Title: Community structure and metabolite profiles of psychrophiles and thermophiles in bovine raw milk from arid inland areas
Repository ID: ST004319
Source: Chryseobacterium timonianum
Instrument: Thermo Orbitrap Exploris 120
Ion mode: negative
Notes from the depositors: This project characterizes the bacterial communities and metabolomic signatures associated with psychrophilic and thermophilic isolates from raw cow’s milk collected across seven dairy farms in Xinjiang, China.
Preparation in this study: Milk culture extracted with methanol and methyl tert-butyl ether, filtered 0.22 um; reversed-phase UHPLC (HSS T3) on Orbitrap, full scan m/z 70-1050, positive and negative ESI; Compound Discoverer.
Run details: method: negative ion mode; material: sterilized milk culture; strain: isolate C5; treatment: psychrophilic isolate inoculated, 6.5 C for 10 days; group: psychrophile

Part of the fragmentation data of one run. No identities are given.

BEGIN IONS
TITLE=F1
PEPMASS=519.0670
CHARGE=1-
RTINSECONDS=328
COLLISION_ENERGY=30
116.929 47
166.039 49
349.010 100
462.086 51
END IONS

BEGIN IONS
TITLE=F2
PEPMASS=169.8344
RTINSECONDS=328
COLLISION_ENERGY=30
96.960 2
125.025 52
125.098 3
126.028 3
132.868 33
134.866 100
169.835 40
END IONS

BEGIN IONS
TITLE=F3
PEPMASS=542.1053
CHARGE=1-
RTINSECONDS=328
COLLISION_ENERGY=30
61.989 100
69.690 15
72.542 15
105.931 17
110.580 17
117.404 18
126.649 21
247.539 17
265.233 19
END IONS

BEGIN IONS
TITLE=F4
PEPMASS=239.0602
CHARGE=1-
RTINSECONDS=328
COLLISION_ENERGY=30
91.022 8
223.029 100
224.030 37
225.026 7
END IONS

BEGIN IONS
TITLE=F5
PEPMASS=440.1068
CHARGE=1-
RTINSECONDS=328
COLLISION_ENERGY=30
50.781 86
96.442 100
195.203 87
204.086 87
END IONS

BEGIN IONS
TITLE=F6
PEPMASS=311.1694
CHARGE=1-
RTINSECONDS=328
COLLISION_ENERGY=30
55.066 2
116.963 2
196.089 2
311.170 100
END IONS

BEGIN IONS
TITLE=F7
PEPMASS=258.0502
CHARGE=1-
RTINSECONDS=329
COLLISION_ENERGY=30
52.526 9
103.428 9
138.756 8
155.488 10
214.397 8
241.186 8
258.050 100
END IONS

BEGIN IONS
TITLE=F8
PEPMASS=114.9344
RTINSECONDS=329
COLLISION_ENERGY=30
45.751 4
49.592 3
71.014 5
114.935 100
END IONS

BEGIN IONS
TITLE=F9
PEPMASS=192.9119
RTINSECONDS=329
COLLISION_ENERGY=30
80.977 14
174.901 43
192.912 100
END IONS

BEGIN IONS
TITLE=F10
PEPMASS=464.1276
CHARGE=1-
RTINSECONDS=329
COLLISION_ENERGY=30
61.989 100
419.052 3
END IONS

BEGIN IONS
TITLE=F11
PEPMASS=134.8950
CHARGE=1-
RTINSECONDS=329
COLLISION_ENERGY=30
134.048 2
134.867 6
134.895 100
134.917 1
134.922 1
134.940 1
135.032 1
END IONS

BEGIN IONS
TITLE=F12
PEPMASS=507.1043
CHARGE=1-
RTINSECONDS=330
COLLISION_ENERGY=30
54.562 11
110.211 9
118.166 11
142.191 10
195.700 10
291.422 11
461.099 100
462.098 14
END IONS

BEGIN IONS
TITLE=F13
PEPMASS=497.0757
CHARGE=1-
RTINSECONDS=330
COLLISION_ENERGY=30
61.989 32
75.429 24
121.316 26
128.813 22
461.101 100
466.389 30
END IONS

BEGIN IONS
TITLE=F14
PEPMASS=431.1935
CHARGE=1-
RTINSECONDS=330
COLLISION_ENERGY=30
162.917 9
177.903 9
178.912 21
243.062 5
311.169 10
413.187 14
431.194 100
END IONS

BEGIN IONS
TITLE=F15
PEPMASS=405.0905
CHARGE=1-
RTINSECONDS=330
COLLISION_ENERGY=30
67.890 19
88.020 18
190.852 18
226.988 62
261.753 19
269.035 100
358.413 20
END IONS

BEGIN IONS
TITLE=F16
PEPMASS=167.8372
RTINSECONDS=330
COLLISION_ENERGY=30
46.792 7
47.667 7
57.626 7
104.431 7
132.868 100
156.980 8
167.837 33
END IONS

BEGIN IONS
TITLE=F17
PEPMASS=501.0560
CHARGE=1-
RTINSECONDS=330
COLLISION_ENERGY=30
86.897 28
116.929 63
188.053 35
231.016 59
439.023 100
454.008 38
455.016 59
472.019 65
END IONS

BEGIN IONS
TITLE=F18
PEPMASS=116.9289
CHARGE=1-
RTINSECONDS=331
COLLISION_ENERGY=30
73.030 1
99.926 2
116.929 100
END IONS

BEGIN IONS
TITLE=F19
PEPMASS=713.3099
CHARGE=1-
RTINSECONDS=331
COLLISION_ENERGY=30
125.051 2
279.232 4
311.170 100
311.215 4
312.173 7
END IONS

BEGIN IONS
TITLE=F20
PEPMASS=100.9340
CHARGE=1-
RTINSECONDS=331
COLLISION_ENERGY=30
59.014 1
73.030 2
100.934 100
END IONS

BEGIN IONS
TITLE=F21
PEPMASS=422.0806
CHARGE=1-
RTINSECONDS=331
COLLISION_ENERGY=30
61.989 100
62.645 25
77.215 22
142.077 24
301.916 24
END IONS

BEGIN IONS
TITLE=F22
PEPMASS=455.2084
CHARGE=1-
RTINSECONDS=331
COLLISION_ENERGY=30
56.989 14
63.983 13
345.017 13
391.235 100
409.247 100
419.051 25
425.162 16
427.497 13
440.183 65
455.212 73
END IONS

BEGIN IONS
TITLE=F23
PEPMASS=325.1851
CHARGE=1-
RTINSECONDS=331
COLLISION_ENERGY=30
53.012 4
59.717 6
157.584 5
179.749 5
325.185 100
END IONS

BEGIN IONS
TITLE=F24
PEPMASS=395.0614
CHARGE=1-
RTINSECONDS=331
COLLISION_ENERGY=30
61.989 7
116.929 24
152.996 8
217.256 5
226.987 23
269.036 26
311.169 100
312.174 8
349.012 8
392.873 5
END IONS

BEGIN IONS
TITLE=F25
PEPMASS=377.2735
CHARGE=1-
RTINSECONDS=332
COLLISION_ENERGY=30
116.929 100
231.178 19
358.849 14
359.095 18
END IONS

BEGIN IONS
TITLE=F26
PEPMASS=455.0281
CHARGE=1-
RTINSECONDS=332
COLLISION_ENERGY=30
68.930 17
92.873 17
149.834 16
297.893 16
391.234 100
409.248 80
440.192 27
END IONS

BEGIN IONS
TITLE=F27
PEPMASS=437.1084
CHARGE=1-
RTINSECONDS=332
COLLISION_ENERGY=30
269.035 100
270.036 7
283.241 3
287.048 4
311.169 7
401.134 7
END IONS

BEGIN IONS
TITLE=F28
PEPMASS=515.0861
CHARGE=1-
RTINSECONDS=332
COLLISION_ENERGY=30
79.969 3
346.957 4
347.012 100
348.014 11
461.099 22
462.102 3
END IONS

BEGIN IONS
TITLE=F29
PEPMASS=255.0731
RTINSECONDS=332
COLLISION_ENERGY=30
64.074 100
90.290 87
128.266 91
158.744 93
END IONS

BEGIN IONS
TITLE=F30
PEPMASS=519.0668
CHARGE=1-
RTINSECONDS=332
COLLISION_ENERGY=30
84.036 39
116.929 55
225.758 38
304.807 37
348.019 47
349.013 100
END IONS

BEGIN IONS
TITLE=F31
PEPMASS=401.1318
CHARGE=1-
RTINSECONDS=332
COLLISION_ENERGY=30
145.998 2
251.025 5
269.034 100
270.037 5
END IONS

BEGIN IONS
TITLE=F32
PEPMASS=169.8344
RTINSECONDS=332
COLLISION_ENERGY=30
125.025 35
126.029 3
132.868 34
134.866 100
169.835 39
END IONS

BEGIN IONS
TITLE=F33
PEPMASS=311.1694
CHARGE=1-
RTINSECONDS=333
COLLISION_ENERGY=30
183.012 1
311.169 100
END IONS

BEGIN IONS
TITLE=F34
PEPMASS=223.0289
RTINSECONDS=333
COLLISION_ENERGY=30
86.934 3
107.979 3
137.848 3
161.054 3
166.064 23
174.060 4
195.139 27
197.994 3
223.029 100
END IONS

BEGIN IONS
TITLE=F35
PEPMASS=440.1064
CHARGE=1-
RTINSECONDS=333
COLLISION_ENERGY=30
58.074 47
102.140 46
149.062 50
149.901 38
185.176 52
269.035 100
302.082 68
311.170 79
393.987 46
432.053 44
END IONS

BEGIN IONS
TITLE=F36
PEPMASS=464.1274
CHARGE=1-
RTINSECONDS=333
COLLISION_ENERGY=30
61.989 100
419.052 4
END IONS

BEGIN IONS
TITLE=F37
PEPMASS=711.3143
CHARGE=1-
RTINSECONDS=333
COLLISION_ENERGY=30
96.960 2
309.175 100
309.221 4
310.179 4
END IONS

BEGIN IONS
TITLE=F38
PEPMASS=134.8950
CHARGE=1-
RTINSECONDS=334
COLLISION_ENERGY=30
134.048 1
134.868 5
134.895 100
134.917 1
134.922 1
134.940 1
END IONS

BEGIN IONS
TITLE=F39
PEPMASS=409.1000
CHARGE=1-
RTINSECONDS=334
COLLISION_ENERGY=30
100.934 49
116.929 64
180.891 100
391.234 30
END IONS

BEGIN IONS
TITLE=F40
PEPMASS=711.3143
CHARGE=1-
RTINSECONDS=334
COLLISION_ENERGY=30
96.961 3
255.234 3
279.234 9
309.175 95
310.178 36
311.170 100
312.173 6
END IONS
